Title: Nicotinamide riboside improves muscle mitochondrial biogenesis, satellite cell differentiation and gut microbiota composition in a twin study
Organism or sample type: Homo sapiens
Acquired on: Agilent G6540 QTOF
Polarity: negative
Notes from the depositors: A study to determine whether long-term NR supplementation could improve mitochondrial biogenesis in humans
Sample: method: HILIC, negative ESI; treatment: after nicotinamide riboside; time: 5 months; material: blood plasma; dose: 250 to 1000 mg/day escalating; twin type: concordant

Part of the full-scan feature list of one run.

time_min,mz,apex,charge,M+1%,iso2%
5.16,356.997,1.2e3,-,-,-
5.16,452.999,1.1e3,-,-,-
5.16,292.987,1.0e3,-,-,-
5.16,434.995,9.6e2,-,-,-
5.16,384.935,8.5e2,-,-,-
5.16,284.996,8.0e2,-,-,-
5.16,354.987,7.9e2,-,-,-
5.17,402.999,1.1e3,-,-,-
5.17,699.002,1.1e3,-,-,-
5.17,546.995,9.5e2,-,-,-
5.17,384.992,8.7e2,-,-,-
5.18,376.994,1.2e3,-,-,-
5.18,436.994,1.1e3,-,-,-
5.18,386.996,1.0e3,-,-,-
5.18,548.996,8.8e2,-,-,-
5.19,423.000,1.0e3,-,-,-
5.19,456.992,9.7e2,-,-,-
5.19,680.994,9.6e2,-,-,-
5.19,540.993,9.4e2,-,-,-
5.19,532.997,8.9e2,-,-,-
5.19,643.003,8.8e2,-,-,-
5.19,596.997,8.5e2,-,-,-
5.19,262.992,8.2e2,-,-,-
5.20,180.988,1.2e3,-,-,-
5.20,256.986,1.0e3,-,-,-
5.20,530.997,9.1e2,-,-,-
5.20,594.997,8.7e2,-,-,-
5.20,579.005,8.6e2,-,-,-
5.20,460.998,8.3e2,-,-,-
5.20,380.998,8.2e2,-,-,-
5.20,398.996,8.0e2,-,-,-
5.21,320.999,9.6e2,-,-,-
5.21,587.003,9.2e2,-,-,-
5.21,653.001,8.4e2,-,-,-
5.22,455.001,1.0e3,-,-,-
5.22,338.995,1.0e3,-,-,-
5.22,476.992,8.7e2,-,-,-
5.22,613.000,8.6e2,-,-,-
5.22,694.989,8.2e2,-,-,-
5.23,388.994,1.1e3,-,-,-
5.23,502.998,1.1e3,-,-,-
5.23,300.993,1.0e3,-,-,-
5.23,192.991,9.5e2,-,-,-
5.23,647.004,9.3e2,-,-,-
5.23,746.997,9.2e2,-,-,-
5.23,556.991,8.8e2,-,-,-
5.23,354.995,8.6e2,-,-,-
5.23,649.000,8.6e2,-,-,-
5.23,302.988,8.4e2,-,-,-
5.23,416.994,8.0e2,-,-,-
5.23,362.996,8.0e2,-,-,-
5.23,740.997,8.0e2,-,-,-
5.23,592.996,8.0e2,-,-,-
5.24,516.999,8.7e2,-,-,-
5.24,424.992,8.4e2,-,-,-
5.24,384.029,8.1e2,-,-,-
5.24,719.007,8.1e2,-,-,-
5.24,576.997,8.1e2,-,-,-
5.24,896.998,8.0e2,-,-,-
5.24,651.000,8.0e2,-,-,-
5.25,118.993,1.1e3,-,-,-
5.25,565.001,1.0e3,-,-,-
5.25,304.993,9.5e2,-,-,-
5.25,550.997,9.2e2,-,-,-
5.25,617.000,8.8e2,-,-,-
5.25,481.004,8.6e2,-,-,-
5.25,681.006,8.5e2,-,-,-
5.25,734.998,8.3e2,-,-,-
5.26,268.986,1.1e3,-,-,-
5.26,340.998,1.1e3,-,-,-
5.26,356.992,1.0e3,-,-,-
5.26,286.991,9.3e2,-,-,-
5.26,517.004,8.9e2,-,-,-
5.26,242.989,8.9e2,-,-,-
5.26,661.008,8.8e2,-,-,-
5.26,496.999,8.6e2,-,-,-
5.26,446.999,8.5e2,-,-,-
5.26,487.000,8.4e2,-,-,-
5.26,637.003,8.3e2,-,-,-
5.27,394.987,1.1e3,-,-,-
5.27,341.002,1.1e3,-,-,-
5.27,306.998,1.1e3,-,-,-
5.27,537.000,1.1e3,-,-,-
5.27,316.991,1.0e3,-,-,-
5.27,149.045,9.8e2,-,-,-
5.27,599.003,8.3e2,-,-,-
5.27,743.006,8.1e2,-,-,-
5.27,662.999,8.0e2,-,-,-
5.27,745.006,8.0e2,-,-,-
5.27,779.004,7.9e2,-,-,-
5.28,230.987,1.2e3,-,-,-
5.28,418.994,1.1e3,-,-,-
5.28,444.990,1.0e3,-,-,-
5.28,871.003,8.4e2,-,-,-
5.28,615.003,8.0e2,-,-,-
5.29,473.001,1.2e3,-,-,-
5.29,522.999,1.2e3,-,-,-
5.29,450.998,1.1e3,-,-,-
5.29,426.985,1.0e3,-,-,-
5.29,336.992,9.6e2,-,-,-
5.29,667.002,9.0e2,-,-,-
5.29,689.004,8.2e2,-,-,-
5.29,228.990,8.1e2,-,-,-
5.29,553.002,8.0e2,-,-,-
5.30,432.998,1.2e3,-,-,-
5.30,274.994,1.0e3,-,-,-
5.30,406.996,1.0e3,-,-,-
5.30,180.972,9.6e2,-,-,-
5.30,131.035,9.3e2,-,-,-
5.30,520.999,9.2e2,-,-,-
5.30,634.995,8.8e2,-,-,-
5.30,777.010,8.8e2,-,-,-
5.30,102.957,8.8e2,-,-,-
5.30,291.006,8.7e2,-,-,-
5.30,518.995,8.7e2,-,-,-
5.30,348.992,8.5e2,-,-,-
5.30,884.996,8.1e2,-,-,-
5.30,630.999,8.0e2,-,-,-
5.31,438.997,1.2e3,-,-,-
5.31,555.002,1.1e3,-,-,-
5.31,262.995,1.0e3,-,-,-
5.31,386.991,9.7e2,-,-,-
5.31,465.000,9.6e2,-,-,-
5.31,373.002,9.5e2,-,-,-
5.31,661.000,8.8e2,-,-,-
5.31,607.000,8.7e2,-,-,-
5.31,212.996,8.2e2,-,-,-
5.33,105.020,1.1e3,-,-,-
5.33,438.995,1.1e3,-,-,-
5.33,384.939,9.6e2,-,-,-
5.33,583.001,9.2e2,-,-,-
5.33,316.948,9.0e2,-,-,-
5.33,505.001,8.9e2,-,-,-
5.33,476.992,8.6e2,-,-,-
5.34,1033.990,1.1e3,-,-,-
5.34,306.995,1.1e3,-,-,-
5.34,339.004,9.9e2,-,-,-
5.34,658.997,9.7e2,-,-,-
5.34,430.991,8.9e2,-,-,-
5.35,534.996,9.7e2,-,-,-
5.35,480.996,9.0e2,-,-,-
5.35,370.994,9.0e2,-,-,-
5.35,512.996,8.9e2,-,-,-
5.35,307.081,8.6e2,-,-,-
5.35,531.001,8.3e2,-,-,-
5.35,651.008,8.2e2,-,-,-
5.36,396.995,1.0e3,-,-,-
5.36,353.000,1.0e3,-,-,-
5.36,594.992,9.2e2,-,-,-
5.36,334.997,9.0e2,-,-,-
5.36,384.996,8.4e2,-,-,-
5.37,490.994,1.2e3,-,-,-
5.37,424.991,1.2e3,-,-,-
5.37,528.998,1.1e3,-,-,-
5.37,581.001,9.8e2,-,-,-
5.37,792.999,9.5e2,-,-,-
5.37,900.999,8.9e2,-,-,-
5.37,600.998,8.7e2,-,-,-
5.37,222.984,8.7e2,-,-,-
5.37,535.000,8.6e2,-,-,-
5.37,773.008,8.5e2,-,-,-
5.37,590.993,8.3e2,-,-,-
5.38,484.999,9.2e2,-,-,-
5.38,332.997,9.2e2,-,-,-
5.38,652.989,9.2e2,-,-,-
5.38,380.996,8.3e2,-,-,-
5.38,537.009,7.9e2,-,-,-
5.39,400.998,1.2e3,-,-,-
5.39,181.061,1.0e3,-,-,-
5.39,482.999,1.0e3,-,-,-
5.39,426.993,9.7e2,-,-,-
5.39,428.999,9.6e2,-,-,-
5.39,508.995,9.4e2,-,-,-
5.39,488.997,8.8e2,-,-,-
5.39,366.995,8.0e2,-,-,-
5.40,468.996,1.2e3,-,-,-
5.40,350.994,1.1e3,-,-,-
5.40,176.998,1.0e3,-,-,-
5.40,338.997,9.4e2,-,-,-
5.40,621.000,9.2e2,-,-,-
5.40,622.996,8.8e2,-,-,-
5.40,428.992,8.0e2,-,-,-
5.41,432.995,1.0e3,-,-,-
5.41,324.995,1.0e3,-,-,-
5.41,500.998,1.0e3,-,-,-
5.41,452.998,9.9e2,-,-,-
5.41,250.994,8.8e2,-,-,-
5.41,605.000,8.4e2,-,-,-
5.41,322.992,8.3e2,-,-,-
5.42,458.993,1.2e3,-,-,-
5.42,294.989,1.1e3,-,-,-
5.42,262.993,1.1e3,-,-,-
5.42,423.005,1.1e3,-,-,-
5.42,540.998,9.1e2,-,-,-
5.42,426.987,8.9e2,-,-,-
5.42,598.996,8.9e2,-,-,-
5.42,454.997,8.6e2,-,-,-
5.42,552.992,8.3e2,-,-,-
5.43,306.999,1.1e3,-,-,-
5.43,307.084,1.0e3,-,-,-
5.43,644.990,1.0e3,-,-,-
5.43,368.998,9.8e2,-,-,-
5.43,168.990,8.2e2,-,-,-
5.43,286.993,8.1e2,-,-,-
5.43,637.006,8.1e2,-,-,-
5.43,619.005,8.0e2,-,-,-
5.43,677.002,8.0e2,-,-,-
5.44,368.993,1.2e3,-,-,-
5.44,487.004,1.1e3,-,-,-
5.44,336.993,9.7e2,-,-,-
5.44,242.052,8.9e2,-,-,-
5.44,524.996,8.6e2,-,-,-
5.44,511.003,8.6e2,-,-,-
5.44,538.999,8.6e2,-,-,-
5.44,224.998,8.2e2,-,-,-
5.44,567.000,8.2e2,-,-,-
5.45,94.995,1.2e3,-,-,-
5.45,218.989,1.1e3,-,-,-
5.45,356.994,1.1e3,-,-,-
5.45,435.000,1.1e3,-,-,-
5.45,180.973,8.0e2,-,-,-
5.46,404.996,9.1e2,-,-,-
5.46,419.000,8.8e2,-,-,-
5.46,670.999,8.1e2,-,-,-
5.46,250.997,8.1e2,-,-,-
5.46,352.997,7.9e2,-,-,-
5.47,433.000,1.0e3,-,-,-
5.47,354.985,9.4e2,-,-,-
5.47,571.007,9.1e2,-,-,-
5.47,458.998,9.0e2,-,-,-
5.47,534.998,8.9e2,-,-,-
5.47,518.995,8.0e2,-,-,-
5.48,540.993,9.2e2,-,-,-
5.49,264.991,1.1e3,-,-,-
5.49,400.997,8.4e2,-,-,-
5.50,191.994,1.1e3,-,-,-
5.50,632.992,8.1e2,-,-,-
5.51,338.992,1.1e3,-,-,-
5.51,596.996,9.3e2,-,-,-
5.51,837.007,9.1e2,-,-,-
5.51,324.993,8.9e2,-,-,-
5.51,298.999,8.2e2,-,-,-
5.53,506.994,8.0e2,-,-,-
5.54,264.994,1.1e3,-,-,-
5.54,657.002,8.4e2,-,-,-
5.54,482.995,8.0e2,-,-,-
5.55,578.988,9.5e2,-,-,-
5.55,479.001,9.1e2,-,-,-
5.55,470.992,8.1e2,-,-,-
5.58,316.989,8.5e2,-,-,-
5.59,406.992,8.3e2,-,-,-
5.59,390.998,8.1e2,-,-,-
5.60,307.002,9.8e2,-,-,-
5.61,644.993,8.0e2,-,-,-
5.62,318.983,9.3e2,-,-,-
5.63,384.936,1.1e3,-,-,-
5.64,180.988,9.9e2,-,-,-
5.65,478.994,9.7e2,-,-,-
5.65,444.988,8.6e2,-,-,-
5.66,648.999,8.5e2,-,-,-
5.66,314.992,8.1e2,-,-,-
5.66,677.006,8.1e2,-,-,-
5.69,470.991,1.1e3,-,-,-
5.69,554.996,8.2e2,-,-,-
5.70,324.991,9.1e2,-,-,-
5.70,514.993,8.4e2,-,-,-
5.70,640.995,8.2e2,-,-,-
5.71,386.990,9.7e2,-,-,-
5.71,632.993,8.6e2,-,-,-
5.71,827.003,8.2e2,-,-,-
5.72,342.983,9.6e2,-,-,-
5.72,418.993,9.4e2,-,-,-
5.72,502.996,9.3e2,-,-,-
5.72,650.994,9.0e2,-,-,-
5.72,472.996,8.0e2,-,-,-
5.73,350.994,1.1e3,-,-,-
5.73,256.988,8.1e2,-,-,-
5.74,382.998,1.1e3,-,-,-
5.74,366.996,9.1e2,-,-,-
5.74,542.992,8.4e2,-,-,-
5.75,412.992,8.9e2,-,-,-
5.75,316.987,8.5e2,-,-,-
5.76,724.997,9.9e2,-,-,-
5.76,346.998,8.8e2,-,-,-
5.76,513.003,8.4e2,-,-,-
5.76,609.000,8.4e2,-,-,-
5.76,168.991,8.3e2,-,-,-
5.77,630.998,8.2e2,-,-,-
5.77,322.990,8.2e2,-,-,-
5.77,765.013,8.1e2,-,-,-
5.77,655.007,8.1e2,-,-,-
5.77,485.006,8.0e2,-,-,-
5.78,508.991,8.6e2,-,-,-
5.79,406.995,1.2e3,-,-,-
5.79,440.994,1.1e3,-,-,-
5.79,268.988,1.1e3,-,-,-
5.79,356.996,1.0e3,-,-,-
5.79,262.996,9.7e2,-,-,-
5.79,665.004,9.2e2,-,-,-
5.79,597.006,8.6e2,-,-,-
5.79,496.998,8.5e2,-,-,-
5.79,560.997,8.3e2,-,-,-
5.79,707.005,8.1e2,-,-,-
5.79,632.996,8.0e2,-,-,-
5.80,324.995,1.1e3,-,-,-
5.80,456.997,1.0e3,-,-,-
5.80,386.989,1.0e3,-,-,-
5.80,486.998,1.0e3,-,-,-
5.80,616.994,9.6e2,-,-,-
5.80,532.999,8.8e2,-,-,-
5.80,428.994,8.5e2,-,-,-
5.80,384.994,8.3e2,-,-,-
5.81,300.992,1.2e3,-,-,-
5.81,423.000,1.0e3,-,-,-
5.81,460.997,8.6e2,-,-,-
5.81,398.994,8.3e2,-,-,-
5.82,554.998,9.3e2,-,-,-
5.82,537.002,9.1e2,-,-,-
5.82,405.003,8.8e2,-,-,-
5.82,390.997,8.5e2,-,-,-
5.82,306.999,8.2e2,-,-,-
5.82,432.993,8.0e2,-,-,-
5.83,544.991,8.7e2,-,-,-
5.83,482.998,8.3e2,-,-,-
5.83,520.997,8.3e2,-,-,-
5.84,348.992,9.4e2,-,-,-
5.85,344.986,9.3e2,-,-,-
5.85,622.995,8.0e2,-,-,-
5.85,550.997,7.9e2,-,-,-
5.87,424.991,8.8e2,-,-,-
5.87,583.001,8.7e2,-,-,-
5.87,595.000,8.5e2,-,-,-
5.87,528.997,8.0e2,-,-,-
5.88,571.001,8.3e2,-,-,-
5.88,540.992,8.2e2,-,-,-
5.88,505.006,8.0e2,-,-,-
5.89,332.997,9.1e2,-,-,-
5.89,436.995,9.0e2,-,-,-
5.89,598.994,8.6e2,-,-,-
5.89,883.012,8.3e2,-,-,-
5.89,480.995,8.1e2,-,-,-
5.90,408.994,1.1e3,-,-,-
5.90,384.989,1.0e3,-,-,-
5.90,783.005,8.0e2,-,-,-
5.90,569.004,8.0e2,-,-,-
5.91,336.994,9.0e2,-,-,-
5.92,278.990,8.9e2,-,-,-
5.93,314.991,1.0e3,-,-,-
5.93,432.997,9.9e2,-,-,-
5.93,434.996,9.6e2,-,-,-
5.93,426.998,9.5e2,-,-,-
5.93,538.996,8.7e2,-,-,-
5.93,452.998,8.7e2,-,-,-
5.93,362.992,8.5e2,-,-,-
5.93,508.997,8.5e2,-,-,-
5.94,186.039,1.1e3,-,-,-
5.94,474.994,1.0e3,-,-,-
5.94,400.994,8.9e2,-,-,-
5.94,637.003,8.6e2,-,-,-
5.94,360.992,8.4e2,-,-,-
5.94,226.996,8.3e2,-,-,-
5.94,693.008,8.3e2,-,-,-
5.95,318.992,9.6e2,-,-,-
5.95,296.998,8.8e2,-,-,-
5.95,576.999,8.0e2,-,-,-
5.96,518.994,9.7e2,-,-,-
5.96,513.001,9.3e2,-,-,-
5.96,338.996,9.3e2,-,-,-
5.96,392.987,9.3e2,-,-,-
5.96,396.994,9.2e2,-,-,-
5.96,524.999,8.3e2,-,-,-
5.97,401.000,9.3e2,-,-,-
5.97,663.000,8.7e2,-,-,-
5.97,775.002,8.4e2,-,-,-
5.98,582.995,1.1e3,-,-,-
5.98,376.990,1.0e3,-,-,-
5.98,450.996,9.1e2,-,-,-
5.98,497.002,8.9e2,-,-,-
5.99,623.003,9.2e2,-,-,-
5.99,754.997,8.1e2,-,-,-
5.99,535.000,7.9e2,-,-,-
6.01,460.994,9.6e2,-,-,-
6.01,481.001,9.0e2,-,-,-
6.02,456.997,9.9e2,-,-,-
6.02,549.000,8.4e2,-,-,-
6.02,485.003,8.1e2,-,-,-
6.02,863.009,8.1e2,-,-,-
6.03,318.987,1.1e3,-,-,-
6.03,504.998,1.0e3,-,-,-
6.03,366.997,8.2e2,-,-,-
6.03,532.995,8.0e2,-,-,-
6.03,370.999,8.0e2,-,-,-
6.04,454.996,9.7e2,-,-,-
6.04,288.994,8.4e2,-,-,-
6.04,733.004,8.0e2,-,-,-
6.05,473.004,9.4e2,-,-,-
6.05,482.997,8.8e2,-,-,-
6.06,268.987,1.2e3,-,-,-
6.06,604.997,9.3e2,-,-,-
6.06,841.005,9.0e2,-,-,-
